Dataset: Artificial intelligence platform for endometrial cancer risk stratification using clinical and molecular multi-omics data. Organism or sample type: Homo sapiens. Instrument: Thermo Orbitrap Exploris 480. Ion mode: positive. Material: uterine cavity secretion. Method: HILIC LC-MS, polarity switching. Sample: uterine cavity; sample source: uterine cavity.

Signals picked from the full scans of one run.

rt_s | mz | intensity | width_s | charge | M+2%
533 | 242.642 | 9.4e5 | 6 | 2 | -
533 | 133.097 | 2.3e6 | 9 | 1 | -
533 | 70.065 | 1.7e6 | 17 | 1 | -
534 | 115.087 | 1.5e6 | 10 | 1 | -
536 | 366.139 | 1.2e6 | 11 | 1 | -
537 | 288.253 | 2.2e6 | 40 | - | -
537 | 177.087 | 4.1e6 | 41 | - | -
537 | 779.608 | 7.4e5 | 4 | - | -
538 | 235.092 | 3.0e6 | 24 | 1 | -
538 | 952.630 | 2.2e6 | 5 | - | -
538 | 952.519 | 1.9e6 | 5 | 3 | -
538 | 857.568 | 1.7e6 | 3 | 1 | -
538 | 857.468 | 1.4e6 | 3 | 1 | -
538 | 1071.583 | 1.3e6 | 5 | - | -
538 | 857.368 | 1.3e6 | 5 | 2 | -
538 | 857.668 | 1.3e6 | 4 | 1 | -
538 | 857.267 | 1.1e6 | 3 | 2 | -
538 | 952.409 | 1.1e6 | 5 | 3 | -
538 | 1071.458 | 1.0e6 | 5 | 2 | -
538 | 1071.333 | 8.4e5 | 5 | 2 | -
538 | 779.517 | 6.1e5 | 4 | - | -
538 | 779.698 | 5.1e5 | 3 | - | -
538 | 857.969 | 4.8e5 | 3 | 1 | -
539 | 1071.708 | 1.5e6 | 4 | - | -
539 | 952.964 | 1.4e6 | 4 | 1 | -
539 | 293.098 | 2.4e6 | 16 | 1 | -
539 | 922.505 | 5.7e5 | 3 | - | -
539 | 922.616 | 5.5e5 | 3 | - | -
540 | 315.080 | 2.2e6 | 50 | 1 | -
541 | 162.112 | 1.7e6 | 7 | - | -
541 | 84.044 | 7.1e5 | 79 | - | -
541 | 132.077 | 6.6e5 | 7 | - | -
541 | 204.123 | 5.7e5 | 7 | - | -
546 | 197.101 | 4.7e5 | 16 | - | -
546 | 219.083 | 4.7e5 | 9 | - | -
546 | 351.178 | 7.6e5 | 19 | - | -
547 | 84.081 | 2.9e6 | 2 | - | -
549 | 176.116 | 7.9e5 | 27 | - | -
550 | 83.060 | 1.8e6 | 13 | - | -
550 | 158.092 | 1.8e6 | 32 | 1 | -
550 | 157.108 | 5.1e5 | 19 | - | -
550 | 90.091 | 1.3e6 | 8 | - | -
550 | 97.076 | 1.2e6 | 66 | - | -
550 | 111.092 | 5.6e5 | 55 | - | -
550 | 74.060 | 5.0e5 | 58 | - | -
550 | 113.071 | 5.0e5 | 57 | - | -
552 | 204.123 | 5.6e5 | 8 | - | -
552 | 189.135 | 5.0e6 | 13 | 1 | -
552 | 857.570 | 3.9e6 | 7 | - | -
552 | 1071.585 | 3.1e6 | 6 | - | -
552 | 1071.335 | 2.5e6 | 5 | 1 | -
552 | 952.854 | 2.4e6 | 5 | - | -
552 | 779.245 | 1.3e6 | 5 | - | -
552 | 952.187 | 1.0e6 | 5 | - | -
552 | 780.064 | 7.3e5 | 7 | - | -
552 | 1073.958 | 7.1e5 | 8 | 1 | -
552 | 1074.834 | 4.7e5 | 6 | - | -
553 | 129.102 | 1.5e6 | 10 | - | -
553 | 1074.333 | 1.4e6 | 6 | - | -
553 | 191.077 | 1.4e6 | 11 | - | -
553 | 714.392 | 8.8e5 | 5 | - | -
553 | 104.107 | 8.0e5 | 45 | - | -
553 | 132.077 | 6.9e5 | 7 | - | -
554 | 1079.828 | 5.7e5 | 3 | - | -
554 | 860.069 | 5.3e5 | 5 | - | -
554 | 859.366 | 4.7e5 | 7 | 2 | -
554 | 779.609 | 4.9e6 | 5 | - | -
554 | 779.518 | 4.5e6 | 6 | - | -
554 | 857.469 | 4.4e6 | 5 | - | -
554 | 857.369 | 4.2e6 | 5 | - | -
554 | 779.427 | 4.0e6 | 5 | - | -
554 | 857.269 | 3.7e6 | 5 | 2 | -
554 | 714.726 | 3.5e6 | 5 | - | -
554 | 779.700 | 3.2e6 | 6 | - | -
554 | 779.791 | 3.1e6 | 5 | - | -
554 | 714.559 | 2.9e6 | 5 | 3 | -
554 | 714.642 | 2.9e6 | 5 | - | -
554 | 952.521 | 2.9e6 | 7 | - | -
554 | 1071.461 | 2.8e6 | 6 | - | -
554 | 952.410 | 2.6e6 | 5 | 3 | -
554 | 779.336 | 2.6e6 | 5 | - | -
554 | 857.169 | 2.3e6 | 5 | 2 | -
554 | 779.882 | 2.2e6 | 5 | - | -
554 | 1071.834 | 2.0e6 | 5 | - | -
554 | 1074.208 | 1.7e6 | 5 | - | -
554 | 714.475 | 1.6e6 | 5 | 3 | -
554 | 1074.084 | 1.5e6 | 6 | 2 | -
554 | 70.065 | 1.5e6 | 46 | - | -
554 | 779.974 | 1.4e6 | 6 | - | -
554 | 781.517 | 1.3e6 | 6 | - | -
554 | 859.667 | 1.2e6 | 5 | - | -
554 | 859.567 | 1.2e6 | 5 | - | -
554 | 857.068 | 1.1e6 | 5 | - | -
554 | 954.741 | 1.1e6 | 3 | 3 | -
554 | 781.426 | 1.1e6 | 7 | - | -
554 | 859.768 | 1.0e6 | 5 | - | -
554 | 716.474 | 1.0e6 | 3 | - | -
554 | 1072.084 | 9.1e5 | 4 | - | -
554 | 954.851 | 8.9e5 | 7 | 3 | -
554 | 857.969 | 8.9e5 | 4 | - | -
